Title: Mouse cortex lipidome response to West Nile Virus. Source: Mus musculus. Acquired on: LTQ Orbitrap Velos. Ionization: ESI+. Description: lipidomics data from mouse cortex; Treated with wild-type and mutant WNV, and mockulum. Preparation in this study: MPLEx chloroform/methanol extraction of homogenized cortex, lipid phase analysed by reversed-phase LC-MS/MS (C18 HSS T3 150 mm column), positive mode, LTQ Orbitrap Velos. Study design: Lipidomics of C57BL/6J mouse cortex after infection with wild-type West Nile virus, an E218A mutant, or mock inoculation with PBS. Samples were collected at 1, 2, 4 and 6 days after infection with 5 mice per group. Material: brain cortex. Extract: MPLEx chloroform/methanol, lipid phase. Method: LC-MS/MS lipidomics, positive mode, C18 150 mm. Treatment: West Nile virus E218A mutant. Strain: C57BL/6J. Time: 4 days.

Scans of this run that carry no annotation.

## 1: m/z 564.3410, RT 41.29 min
pic 219.174 / 100, pic 260.164 / 31, pic 346.175 / 25

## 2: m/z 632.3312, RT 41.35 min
pic 163.145 / 49, pic 276.197 / 26, pic 392.197 / 19, pic 444.657 / 24, pic 447.144 / 28, pic 465.213 / 29, pic 504.406 / 22, pic 519.875 / 43, pic 527.935 / 27, pic 529.081 / 25, pic 545.081 / 24, pic 547.093 / 40, pic 565.572 / 34, pic 572.378 / 71, pic 573.531 / 100, pic 576.202 / 62, pic 588.965 / 32, pic 614.702 / 59

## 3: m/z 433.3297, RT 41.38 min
pic 127.040 / 47, pic 141.078 / 47, pic 149.059 / 3, pic 166.974 / 2, pic 208.903 / 5, pic 210.894 / 3, pic 274.158 / 5, pic 275.089 / 90, pic 289.025 / 100, pic 293.129 / 20, pic 307.164 / 20, pic 318.938 / 2, pic 320.867 / 34, pic 321.945 / 4, pic 322.886 / 26, pic 416.212 / 7

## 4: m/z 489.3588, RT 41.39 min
pic 206.037 / 4, pic 208.038 / 7, pic 350.350 / 36, pic 388.307 / 8, pic 406.319 / 24, pic 407.266 / 2, pic 471.391 / 67, pic 472.350 / 100, pic 473.352 / 12

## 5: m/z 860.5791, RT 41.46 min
pic 207.986 / 11, pic 509.251 / 4, pic 566.351 / 4, pic 625.535 / 4, pic 653.656 / 11, pic 673.463 / 7, pic 674.453 / 13, pic 675.563 / 100, pic 719.552 / 9, pic 745.071 / 5, pic 762.526 / 12, pic 773.601 / 22, pic 777.403 / 5, pic 801.468 / 9, pic 817.402 / 13, pic 824.234 / 6, pic 842.578 / 16, pic 843.568 / 10

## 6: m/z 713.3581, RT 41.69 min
pic 237.084 / 10, pic 255.194 / 11, pic 402.926 / 17, pic 430.308 / 13, pic 431.362 / 14, pic 463.541 / 13, pic 487.311 / 13, pic 543.613 / 9, pic 589.587 / 19, pic 592.653 / 11, pic 593.603 / 10, pic 615.422 / 22, pic 616.560 / 12, pic 650.342 / 100, pic 668.931 / 13, pic 679.411 / 11, pic 695.281 / 39, pic 696.840 / 17

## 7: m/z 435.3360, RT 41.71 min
pic 98.984 / 100, pic 100.988 / 2, pic 154.122 / 14, pic 171.149 / 7, pic 208.952 / 2, pic 210.949 / 7, pic 212.946 / 2

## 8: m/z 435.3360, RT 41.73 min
pic 127.067 / 6, pic 128.041 / 6, pic 141.181 / 8, pic 171.133 / 5, pic 210.913 / 9, pic 275.113 / 5, pic 276.217 / 12, pic 277.215 / 9, pic 289.240 / 6, pic 290.155 / 10, pic 291.069 / 10, pic 309.141 / 7, pic 320.963 / 32, pic 322.881 / 100, pic 324.101 / 10, pic 324.872 / 29, pic 417.404 / 15, pic 418.347 / 5

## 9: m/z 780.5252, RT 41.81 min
pic 117.015 / 6, pic 180.969 / 5, pic 184.073 / 100, pic 222.274 / 5, pic 272.969 / 4, pic 281.715 / 5, pic 313.667 / 4, pic 339.288 / 7, pic 481.159 / 5, pic 551.705 / 6, pic 586.510 / 5, pic 618.964 / 5, pic 619.559 / 5, pic 639.500 / 15, pic 724.937 / 5

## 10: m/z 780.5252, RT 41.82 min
pic 184.021 / 8, pic 335.920 / 3, pic 339.413 / 7, pic 341.346 / 2, pic 494.274 / 3, pic 554.539 / 4, pic 562.398 / 3, pic 583.515 / 2, pic 594.826 / 5, pic 639.522 / 100, pic 672.444 / 3, pic 681.543 / 2, pic 682.492 / 7, pic 693.356 / 3, pic 720.798 / 13, pic 721.424 / 7, pic 737.578 / 11, pic 762.649 / 37

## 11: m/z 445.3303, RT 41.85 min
pic 95.085 / 3, pic 125.015 / 12, pic 149.023 / 26, pic 149.045 / 3, pic 154.041 / 50, pic 170.096 / 16, pic 171.104 / 7, pic 184.112 / 3, pic 206.073 / 75, pic 207.081 / 5, pic 208.087 / 3, pic 218.072 / 5, pic 220.088 / 11, pic 240.267 / 4, pic 306.315 / 23, pic 362.260 / 73, pic 428.307 / 100, pic 445.336 / 40

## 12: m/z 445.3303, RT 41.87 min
pic 139.072 / 7, pic 141.125 / 5, pic 170.063 / 6, pic 206.071 / 11, pic 207.167 / 2, pic 208.094 / 3, pic 240.266 / 10, pic 287.011 / 3, pic 289.158 / 6, pic 305.221 / 4, pic 306.251 / 6, pic 307.256 / 11, pic 362.243 / 38, pic 363.317 / 4, pic 409.382 / 3, pic 428.187 / 100, pic 429.248 / 24, pic 437.033 / 2

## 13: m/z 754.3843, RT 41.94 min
pic 183.955 / 18, pic 392.342 / 14, pic 497.346 / 12, pic 582.267 / 10, pic 612.417 / 14, pic 613.536 / 22, pic 633.567 / 14, pic 655.513 / 100, pic 656.608 / 25, pic 691.676 / 19, pic 694.691 / 13, pic 695.538 / 46, pic 710.333 / 9, pic 711.453 / 13, pic 735.815 / 25, pic 736.616 / 12, pic 737.386 / 10, pic 744.930 / 10

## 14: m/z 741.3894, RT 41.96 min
pic 437.277 / 11, pic 507.205 / 8, pic 598.772 / 14, pic 599.636 / 18, pic 600.753 / 17, pic 643.679 / 17, pic 656.048 / 10, pic 678.287 / 90, pic 680.535 / 33, pic 681.456 / 100, pic 682.373 / 32, pic 696.418 / 26, pic 697.620 / 15, pic 707.791 / 7, pic 722.604 / 8, pic 723.545 / 42, pic 724.515 / 18, pic 729.954 / 11

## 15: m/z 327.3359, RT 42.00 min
pic 90.046 / 4, pic 98.906 / 4, pic 98.984 / 100, pic 109.102 / 4, pic 164.920 / 10, pic 174.992 / 27, pic 215.071 / 5, pic 215.914 / 3, pic 233.036 / 10, pic 261.045 / 4

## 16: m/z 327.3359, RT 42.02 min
pic 137.178 / 2, pic 175.046 / 7, pic 181.102 / 2, pic 195.118 / 3, pic 209.112 / 2, pic 227.244 / 4, pic 251.018 / 100, pic 253.260 / 5, pic 267.121 / 8, pic 268.332 / 6, pic 281.265 / 17, pic 282.208 / 4, pic 286.127 / 2, pic 291.221 / 4, pic 309.309 / 20, pic 310.327 / 4

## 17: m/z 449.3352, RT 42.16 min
pic 117.023 / 8, pic 123.105 / 10, pic 202.052 / 10, pic 291.143 / 10, pic 335.195 / 9, pic 363.950 / 11, pic 365.179 / 7, pic 389.229 / 33, pic 391.406 / 15, pic 393.188 / 10, pic 403.222 / 10, pic 403.852 / 11, pic 404.489 / 7, pic 413.400 / 8, pic 425.930 / 8, pic 431.430 / 100, pic 432.454 / 33, pic 433.383 / 31

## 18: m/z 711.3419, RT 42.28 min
pic 269.099 / 7, pic 327.190 / 9, pic 393.245 / 13, pic 521.372 / 9, pic 530.497 / 16, pic 575.581 / 11, pic 590.731 / 16, pic 612.739 / 35, pic 613.477 / 13, pic 625.833 / 7, pic 626.687 / 7, pic 637.347 / 6, pic 647.648 / 17, pic 662.635 / 15, pic 675.485 / 11, pic 681.523 / 9, pic 694.355 / 100, pic 695.026 / 8

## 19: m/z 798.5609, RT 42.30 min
pic 183.968 / 22, pic 185.060 / 3, pic 496.544 / 5, pic 739.487 / 3, pic 755.487 / 2, pic 780.638 / 100, pic 781.634 / 3

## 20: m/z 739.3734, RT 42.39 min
pic 184.084 / 10, pic 300.192 / 11, pic 378.347 / 10, pic 587.228 / 12, pic 597.526 / 27, pic 615.563 / 22, pic 619.623 / 18, pic 641.697 / 36, pic 650.431 / 14, pic 654.024 / 21, pic 667.979 / 12, pic 694.347 / 100, pic 695.306 / 13, pic 697.215 / 14, pic 711.422 / 10, pic 720.599 / 16, pic 721.649 / 49, pic 722.578 / 10

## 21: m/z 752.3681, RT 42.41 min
pic 184.068 / 37, pic 185.043 / 20, pic 389.253 / 15, pic 492.252 / 18, pic 496.590 / 14, pic 591.718 / 26, pic 608.661 / 18, pic 610.660 / 48, pic 611.584 / 45, pic 629.462 / 16, pic 653.571 / 100, pic 654.504 / 29, pic 667.164 / 24, pic 691.581 / 19, pic 693.694 / 14, pic 715.751 / 15, pic 733.500 / 26, pic 734.606 / 19

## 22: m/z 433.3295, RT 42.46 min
pic 85.060 / 16, pic 99.014 / 10, pic 127.078 / 41, pic 141.115 / 52, pic 148.980 / 9, pic 208.970 / 3, pic 210.931 / 7, pic 275.063 / 100, pic 289.054 / 98, pic 293.169 / 8, pic 307.095 / 13, pic 319.009 / 11, pic 320.799 / 66, pic 321.762 / 5, pic 322.898 / 55, pic 323.924 / 3, pic 350.243 / 2, pic 416.198 / 5

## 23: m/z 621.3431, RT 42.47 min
pic 149.036 / 1, pic 161.096 / 2, pic 173.036 / 1, pic 225.067 / 14, pic 229.098 / 9, pic 239.083 / 12, pic 271.205 / 1, pic 279.114 / 1, pic 281.130 / 3, pic 285.161 / 2, pic 295.145 / 2, pic 337.192 / 8, pic 351.208 / 1, pic 415.179 / 24, pic 433.153 / 3, pic 509.185 / 1, pic 565.287 / 2, pic 621.348 / 100

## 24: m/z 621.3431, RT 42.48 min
pic 160.993 / 3, pic 172.989 / 1, pic 224.983 / 9, pic 229.010 / 4, pic 238.984 / 8, pic 281.069 / 2, pic 295.136 / 1, pic 337.227 / 8, pic 351.211 / 2, pic 415.133 / 56, pic 433.204 / 2, pic 509.161 / 2, pic 565.255 / 12, pic 621.348 / 100

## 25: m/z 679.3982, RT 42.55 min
pic 129.826 / 5, pic 133.085 / 6, pic 160.083 / 5, pic 307.227 / 5, pic 319.714 / 4, pic 340.004 / 28, pic 341.008 / 11, pic 415.176 / 13, pic 452.390 / 5, pic 463.347 / 5, pic 542.671 / 5, pic 563.814 / 6, pic 621.345 / 100, pic 666.632 / 5

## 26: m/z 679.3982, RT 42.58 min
pic 321.290 / 12, pic 322.374 / 14, pic 339.992 / 15, pic 511.091 / 10, pic 525.115 / 12, pic 566.317 / 16, pic 567.226 / 15, pic 581.229 / 13, pic 593.890 / 11, pic 595.082 / 24, pic 605.327 / 13, pic 609.445 / 26, pic 621.501 / 25, pic 635.545 / 20, pic 648.415 / 13, pic 661.113 / 100, pic 662.557 / 40, pic 670.838 / 13

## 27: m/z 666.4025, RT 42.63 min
pic 215.144 / 3, pic 223.051 / 3, pic 227.200 / 9, pic 271.205 / 7, pic 279.114 / 9, pic 281.284 / 4, pic 335.176 / 10, pic 433.153 / 4, pic 453.121 / 7, pic 509.185 / 35, pic 565.245 / 12, pic 621.309 / 100

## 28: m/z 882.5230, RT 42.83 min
pic 269.242 / 2, pic 270.199 / 3, pic 294.302 / 2, pic 311.250 / 3, pic 313.224 / 9, pic 314.254 / 6, pic 367.233 / 8, pic 368.182 / 8, pic 623.480 / 20, pic 624.477 / 100, pic 642.486 / 4, pic 697.623 / 3, pic 698.684 / 7, pic 699.525 / 42, pic 797.556 / 29, pic 799.528 / 3

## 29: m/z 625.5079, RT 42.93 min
pic 143.031 / 15, pic 145.082 / 20, pic 159.043 / 17, pic 160.135 / 14, pic 171.136 / 19, pic 173.110 / 16, pic 202.132 / 17, pic 240.293 / 21, pic 253.253 / 26, pic 294.295 / 20, pic 295.313 / 23, pic 313.256 / 57, pic 314.309 / 100, pic 315.379 / 44, pic 339.280 / 15, pic 341.255 / 67, pic 367.361 / 18, pic 368.287 / 56

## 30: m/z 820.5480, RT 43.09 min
pic 183.968 / 100, pic 227.230 / 3, pic 383.310 / 4, pic 459.284 / 12, pic 460.284 / 10, pic 481.243 / 33, pic 482.308 / 24, pic 496.499 / 9, pic 497.841 / 3, pic 582.497 / 3, pic 635.632 / 6, pic 637.481 / 7, pic 661.570 / 2, pic 679.701 / 2, pic 761.595 / 12, pic 762.758 / 3, pic 788.682 / 2, pic 802.692 / 17

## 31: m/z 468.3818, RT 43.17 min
pic 153.068 / 3, pic 169.080 / 3, pic 171.005 / 4, pic 253.122 / 15, pic 255.136 / 8, pic 264.314 / 3, pic 276.980 / 3, pic 309.184 / 78, pic 311.200 / 40, pic 329.171 / 38, pic 351.230 / 6, pic 365.246 / 100, pic 367.262 / 30, pic 374.778 / 3, pic 395.253 / 4, pic 396.449 / 3, pic 404.995 / 3, pic 464.222 / 3

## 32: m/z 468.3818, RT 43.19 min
pic 206.119 / 2, pic 309.165 / 41, pic 311.219 / 10, pic 329.164 / 100, pic 365.204 / 64, pic 367.227 / 60, pic 422.690 / 4, pic 423.413 / 17, pic 437.709 / 3, pic 450.480 / 6, pic 451.397 / 7, pic 452.391 / 9

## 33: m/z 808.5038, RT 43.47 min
pic 183.967 / 17, pic 623.529 / 100, pic 666.509 / 5, pic 667.534 / 29, pic 710.521 / 6, pic 790.446 / 3

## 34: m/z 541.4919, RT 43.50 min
pic 201.127 / 24, pic 211.098 / 7, pic 261.253 / 9, pic 284.228 / 8, pic 367.330 / 7, pic 437.041 / 13, pic 438.194 / 9, pic 459.724 / 8, pic 464.488 / 6, pic 465.352 / 8, pic 467.241 / 8, pic 481.485 / 13, pic 483.311 / 24, pic 496.360 / 77, pic 497.291 / 10, pic 498.483 / 9, pic 523.569 / 49, pic 524.503 / 100

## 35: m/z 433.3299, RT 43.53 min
pic 98.984 / 100, pic 149.023 / 22, pic 170.096 / 4, pic 208.069 / 16, pic 208.953 / 18, pic 210.949 / 26, pic 212.947 / 3, pic 292.299 / 3, pic 320.917 / 4, pic 350.241 / 26, pic 416.288 / 27

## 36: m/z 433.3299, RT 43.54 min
pic 127.052 / 8, pic 141.060 / 9, pic 148.951 / 10, pic 170.054 / 3, pic 208.028 / 10, pic 208.915 / 8, pic 210.912 / 12, pic 275.022 / 22, pic 289.188 / 22, pic 293.086 / 7, pic 307.188 / 5, pic 318.882 / 13, pic 320.888 / 100, pic 322.097 / 3, pic 322.889 / 84, pic 350.230 / 20, pic 415.381 / 6, pic 416.271 / 40

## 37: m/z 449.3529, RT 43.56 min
pic 141.056 / 61, pic 142.063 / 77, pic 143.111 / 16, pic 155.049 / 7, pic 166.975 / 9, pic 289.220 / 26, pic 290.150 / 65, pic 291.154 / 68, pic 307.083 / 17, pic 308.170 / 83, pic 309.130 / 100, pic 377.328 / 12, pic 389.178 / 7, pic 392.969 / 7, pic 404.315 / 12, pic 413.292 / 8, pic 431.411 / 56, pic 432.318 / 20

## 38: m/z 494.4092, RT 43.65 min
pic 420.375 / 3, pic 439.189 / 9, pic 448.323 / 20, pic 449.438 / 100, pic 475.074 / 2, pic 476.333 / 3, pic 477.288 / 2

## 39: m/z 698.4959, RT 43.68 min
pic 185.002 / 14, pic 217.216 / 25, pic 227.187 / 22, pic 268.013 / 10, pic 278.000 / 8, pic 348.819 / 13, pic 385.182 / 17, pic 389.240 / 23, pic 449.357 / 11, pic 535.033 / 10, pic 599.277 / 9, pic 600.523 / 41, pic 601.957 / 31, pic 638.264 / 47, pic 639.495 / 11, pic 653.591 / 100, pic 680.365 / 21, pic 682.816 / 16

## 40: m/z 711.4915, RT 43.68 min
pic 95.085 / 2, pic 119.085 / 13, pic 121.101 / 2, pic 155.009 / 2, pic 250.253 / 8, pic 251.255 / 9, pic 252.260 / 3, pic 262.252 / 90, pic 263.256 / 100, pic 264.258 / 38, pic 265.272 / 8, pic 280.262 / 5, pic 281.266 / 8, pic 282.270 / 4, pic 285.299 / 3, pic 327.001 / 2, pic 530.521 / 3, pic 548.535 / 4

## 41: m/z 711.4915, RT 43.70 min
pic 263.333 / 38, pic 264.287 / 13, pic 265.322 / 9, pic 285.238 / 8, pic 443.459 / 5, pic 447.322 / 7, pic 518.734 / 10, pic 519.553 / 11, pic 528.502 / 7, pic 529.604 / 39, pic 530.656 / 100, pic 531.654 / 68, pic 532.673 / 15, pic 547.407 / 14, pic 548.612 / 37, pic 549.794 / 11, pic 576.849 / 5, pic 709.114 / 5

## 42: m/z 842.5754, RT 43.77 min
pic 184.009 / 17, pic 217.946 / 11, pic 485.295 / 11, pic 486.204 / 8, pic 524.207 / 8, pic 622.515 / 100, pic 657.629 / 15, pic 662.492 / 31, pic 671.623 / 18, pic 686.462 / 7, pic 701.568 / 11, pic 783.394 / 7, pic 784.599 / 9, pic 798.846 / 20, pic 806.706 / 21, pic 824.643 / 48, pic 826.108 / 9, pic 842.575 / 54

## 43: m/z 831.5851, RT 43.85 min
pic 110.021 / 5, pic 120.966 / 22, pic 164.008 / 4, pic 184.073 / 3, pic 207.997 / 100, pic 209.002 / 7, pic 219.174 / 19, pic 220.177 / 15, pic 221.179 / 3, pic 283.020 / 4, pic 624.505 / 15, pic 645.483 / 2, pic 646.487 / 33, pic 672.504 / 17, pic 690.516 / 4

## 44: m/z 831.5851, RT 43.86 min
pic 207.905 / 13, pic 208.974 / 3, pic 219.202 / 9, pic 220.144 / 4, pic 500.257 / 2, pic 571.550 / 2, pic 624.572 / 22, pic 645.542 / 6, pic 646.493 / 100, pic 690.795 / 2, pic 733.474 / 11, pic 743.531 / 5, pic 744.509 / 55, pic 788.872 / 2, pic 813.568 / 54

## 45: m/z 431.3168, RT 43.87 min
pic 170.146 / 5, pic 206.043 / 32, pic 207.124 / 2, pic 226.209 / 4, pic 228.276 / 3, pic 319.055 / 2, pic 319.947 / 3, pic 320.952 / 12, pic 321.898 / 6, pic 343.056 / 6, pic 348.313 / 64, pic 349.310 / 8, pic 375.353 / 9, pic 414.286 / 100, pic 415.343 / 17

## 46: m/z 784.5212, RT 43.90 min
pic 124.999 / 6, pic 163.111 / 11, pic 184.073 / 100, pic 185.077 / 5, pic 203.143 / 24, pic 204.147 / 8, pic 207.997 / 5, pic 219.174 / 78, pic 220.177 / 33, pic 260.165 / 13, pic 261.166 / 6, pic 332.161 / 4, pic 346.178 / 6, pic 347.184 / 4, pic 373.155 / 4, pic 374.162 / 4, pic 437.336 / 6, pic 686.427 / 14

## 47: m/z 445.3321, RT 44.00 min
pic 139.176 / 5, pic 169.874 / 7, pic 206.108 / 21, pic 362.279 / 34, pic 363.698 / 15, pic 428.404 / 100, pic 429.318 / 4

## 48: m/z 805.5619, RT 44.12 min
pic 241.079 / 7, pic 370.119 / 47, pic 588.315 / 100

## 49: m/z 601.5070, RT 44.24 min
pic 159.141 / 2, pic 203.183 / 4, pic 205.055 / 2, pic 269.237 / 5, pic 270.149 / 8, pic 271.184 / 6, pic 313.233 / 57, pic 314.243 / 100, pic 315.218 / 56, pic 344.267 / 2, pic 345.332 / 4

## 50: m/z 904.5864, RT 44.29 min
pic 286.921 / 100, pic 287.949 / 15, pic 438.078 / 2, pic 599.465 / 98, pic 600.480 / 4, pic 639.651 / 6, pic 640.498 / 4, pic 647.282 / 6, pic 648.277 / 4, pic 649.350 / 2, pic 719.572 / 7, pic 817.384 / 6, pic 867.800 / 2, pic 886.500 / 5

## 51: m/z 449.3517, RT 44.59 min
pic 86.064 / 15, pic 99.083 / 12, pic 100.029 / 25, pic 141.092 / 86, pic 142.087 / 53, pic 143.161 / 7, pic 269.282 / 7, pic 289.176 / 44, pic 290.173 / 100, pic 291.071 / 76, pic 307.226 / 19, pic 308.147 / 37, pic 309.175 / 59, pic 313.304 / 13, pic 377.465 / 12, pic 404.170 / 7, pic 413.659 / 10, pic 431.510 / 18

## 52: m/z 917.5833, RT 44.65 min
pic 313.316 / 24, pic 319.055 / 21, pic 469.417 / 39, pic 470.388 / 100, pic 471.391 / 67, pic 599.487 / 20, pic 612.447 / 24, pic 613.269 / 70, pic 627.209 / 17, pic 652.649 / 18, pic 689.640 / 20, pic 732.521 / 46, pic 760.807 / 19, pic 819.553 / 17, pic 830.420 / 31, pic 844.577 / 23, pic 899.219 / 35, pic 900.157 / 23

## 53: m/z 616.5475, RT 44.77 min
pic 184.030 / 4, pic 264.222 / 21, pic 341.343 / 3, pic 352.330 / 4, pic 395.368 / 3, pic 427.293 / 3, pic 475.457 / 4, pic 553.493 / 100, pic 554.221 / 3, pic 571.495 / 54, pic 573.872 / 2, pic 598.512 / 4, pic 599.887 / 13

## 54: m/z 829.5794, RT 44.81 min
pic 184.087 / 40, pic 219.202 / 100, pic 381.248 / 14, pic 436.284 / 26, pic 566.539 / 8, pic 569.387 / 37, pic 605.491 / 16, pic 631.641 / 19, pic 688.725 / 69, pic 732.522 / 28, pic 742.495 / 79, pic 743.609 / 20, pic 770.333 / 35, pic 784.519 / 39, pic 786.623 / 33, pic 811.699 / 72

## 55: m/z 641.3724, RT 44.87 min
pic 156.086 / 20, pic 179.069 / 13, pic 213.088 / 7, pic 229.178 / 17, pic 257.280 / 9, pic 265.290 / 19, pic 283.112 / 8, pic 315.237 / 13, pic 341.317 / 96, pic 375.287 / 12, pic 395.361 / 100, pic 423.390 / 27, pic 433.262 / 10, pic 485.264 / 15, pic 517.326 / 11, pic 575.564 / 57, pic 600.151 / 31, pic 623.469 / 10

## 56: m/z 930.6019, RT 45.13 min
pic 286.933 / 30, pic 288.009 / 4, pic 625.522 / 100, pic 626.354 / 3, pic 666.656 / 2, pic 843.542 / 11, pic 885.671 / 3

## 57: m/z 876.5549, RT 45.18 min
pic 254.020 / 27, pic 286.776 / 30, pic 412.422 / 14, pic 741.294 / 83, pic 778.516 / 18, pic 788.289 / 100, pic 789.490 / 78, pic 790.454 / 14, pic 818.241 / 10, pic 858.871 / 49

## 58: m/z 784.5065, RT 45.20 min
pic 184.051 / 49, pic 313.200 / 9, pic 561.596 / 17, pic 599.602 / 29, pic 603.708 / 26, pic 643.484 / 100, pic 686.575 / 96, pic 741.509 / 66, pic 766.712 / 66

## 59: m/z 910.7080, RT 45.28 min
pic 283.028 / 14, pic 284.078 / 6, pic 285.010 / 5, pic 627.821 / 7, pic 628.469 / 5, pic 630.434 / 3, pic 647.513 / 6, pic 648.535 / 60, pic 649.596 / 59, pic 650.530 / 100, pic 651.600 / 4, pic 668.572 / 4, pic 695.187 / 3, pic 725.745 / 55, pic 748.708 / 4, pic 769.461 / 4, pic 892.786 / 4, pic 893.702 / 3

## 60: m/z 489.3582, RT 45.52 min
pic 179.062 / 2, pic 205.954 / 4, pic 208.079 / 5, pic 350.318 / 33, pic 351.276 / 5, pic 388.351 / 7, pic 389.404 / 2, pic 406.302 / 20, pic 407.363 / 4, pic 436.496 / 3, pic 471.368 / 61, pic 472.351 / 100, pic 473.403 / 23

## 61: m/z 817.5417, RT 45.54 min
pic 179.062 / 6, pic 219.058 / 100, pic 482.184 / 4, pic 519.913 / 4, pic 526.272 / 3, pic 576.054 / 12, pic 598.699 / 4, pic 600.583 / 25, pic 632.211 / 16, pic 667.542 / 3, pic 680.577 / 4, pic 688.383 / 51, pic 730.516 / 3, pic 743.865 / 19, pic 744.538 / 98, pic 754.668 / 6, pic 782.923 / 6, pic 799.577 / 7

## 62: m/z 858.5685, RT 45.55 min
pic 95.085 / 5, pic 120.966 / 18, pic 184.073 / 34, pic 207.997 / 100, pic 208.068 / 9, pic 210.003 / 5, pic 467.150 / 4, pic 511.065 / 4, pic 526.351 / 4, pic 535.575 / 4, pic 536.332 / 4, pic 568.622 / 4, pic 606.559 / 4, pic 614.464 / 4, pic 651.527 / 14, pic 673.512 / 37, pic 775.275 / 14, pic 841.320 / 8

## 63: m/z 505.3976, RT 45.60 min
pic 121.120 / 15, pic 263.266 / 19, pic 280.947 / 19, pic 283.210 / 23, pic 378.404 / 19, pic 395.226 / 14, pic 408.178 / 31, pic 417.699 / 13, pic 429.299 / 18, pic 441.298 / 30, pic 442.352 / 14, pic 460.418 / 40, pic 461.415 / 18, pic 470.111 / 18, pic 478.327 / 14, pic 487.370 / 95, pic 488.472 / 100, pic 496.978 / 46

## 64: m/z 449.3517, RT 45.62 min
pic 87.009 / 2, pic 99.138 / 14, pic 141.055 / 62, pic 142.113 / 41, pic 150.037 / 4, pic 289.205 / 38, pic 290.132 / 76, pic 291.133 / 100, pic 307.307 / 9, pic 308.221 / 12, pic 309.188 / 13, pic 313.309 / 3, pic 403.323 / 2, pic 404.277 / 3, pic 413.247 / 2, pic 431.371 / 10

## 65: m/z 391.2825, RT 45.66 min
pic 113.109 / 39, pic 133.114 / 3, pic 137.107 / 9, pic 148.938 / 71, pic 155.003 / 5, pic 166.945 / 33, pic 171.023 / 6, pic 179.120 / 3, pic 195.091 / 2, pic 241.141 / 4, pic 258.313 / 6, pic 261.081 / 35, pic 270.334 / 5, pic 279.120 / 100, pic 289.215 / 4, pic 317.283 / 5, pic 335.278 / 4, pic 349.399 / 2

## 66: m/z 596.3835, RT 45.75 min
pic 383.140 / 10, pic 439.203 / 100, pic 495.265 / 62, pic 551.328 / 12

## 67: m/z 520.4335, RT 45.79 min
pic 198.130 / 18, pic 235.097 / 28, pic 280.890 / 7, pic 422.234 / 24, pic 446.455 / 31, pic 448.296 / 35, pic 460.448 / 10, pic 468.291 / 21, pic 500.323 / 8, pic 502.654 / 100, pic 504.067 / 53, pic 505.251 / 55

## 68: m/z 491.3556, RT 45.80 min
pic 207.194 / 2, pic 210.265 / 7, pic 227.131 / 3, pic 294.279 / 3, pic 350.387 / 21, pic 352.390 / 3, pic 390.333 / 13, pic 408.393 / 6, pic 445.334 / 2, pic 473.433 / 51, pic 474.427 / 100, pic 475.693 / 3

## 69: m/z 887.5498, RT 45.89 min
pic 227.214 / 4, pic 341.122 / 6, pic 437.269 / 6, pic 524.220 / 7, pic 552.415 / 7, pic 558.205 / 5, pic 626.500 / 37, pic 627.582 / 64, pic 652.758 / 14, pic 690.139 / 8, pic 701.766 / 6, pic 702.571 / 100, pic 705.461 / 7, pic 720.431 / 7, pic 789.856 / 18, pic 790.906 / 7, pic 868.681 / 10, pic 871.089 / 14

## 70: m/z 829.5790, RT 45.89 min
pic 178.136 / 5, pic 178.971 / 29, pic 184.073 / 58, pic 219.174 / 100, pic 236.228 / 6, pic 238.045 / 6, pic 241.088 / 5, pic 253.170 / 5, pic 284.702 / 4, pic 300.922 / 4, pic 300.934 / 4, pic 320.084 / 5, pic 487.298 / 5, pic 499.525 / 5, pic 550.744 / 5, pic 651.530 / 8, pic 673.511 / 23, pic 742.441 / 12

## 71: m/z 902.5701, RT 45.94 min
pic 227.192 / 3, pic 717.602 / 6, pic 718.749 / 2, pic 719.574 / 18, pic 804.613 / 2, pic 814.552 / 3, pic 815.617 / 4, pic 842.511 / 17, pic 843.552 / 100, pic 844.687 / 2, pic 884.630 / 8

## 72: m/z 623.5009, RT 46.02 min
pic 143.022 / 7, pic 155.016 / 7, pic 158.997 / 7, pic 169.043 / 12, pic 171.114 / 10, pic 173.043 / 6, pic 181.002 / 6, pic 183.037 / 10, pic 185.030 / 9, pic 211.109 / 8, pic 213.121 / 8, pic 223.056 / 7, pic 239.092 / 17, pic 293.146 / 8, pic 311.236 / 8, pic 313.188 / 100, pic 367.264 / 30, pic 623.493 / 68

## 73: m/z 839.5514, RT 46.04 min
pic 780.605 / 52, pic 807.665 / 53, pic 815.773 / 100

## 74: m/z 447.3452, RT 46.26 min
pic 99.073 / 11, pic 141.065 / 50, pic 148.954 / 4, pic 287.847 / 2, pic 289.111 / 100, pic 307.159 / 20
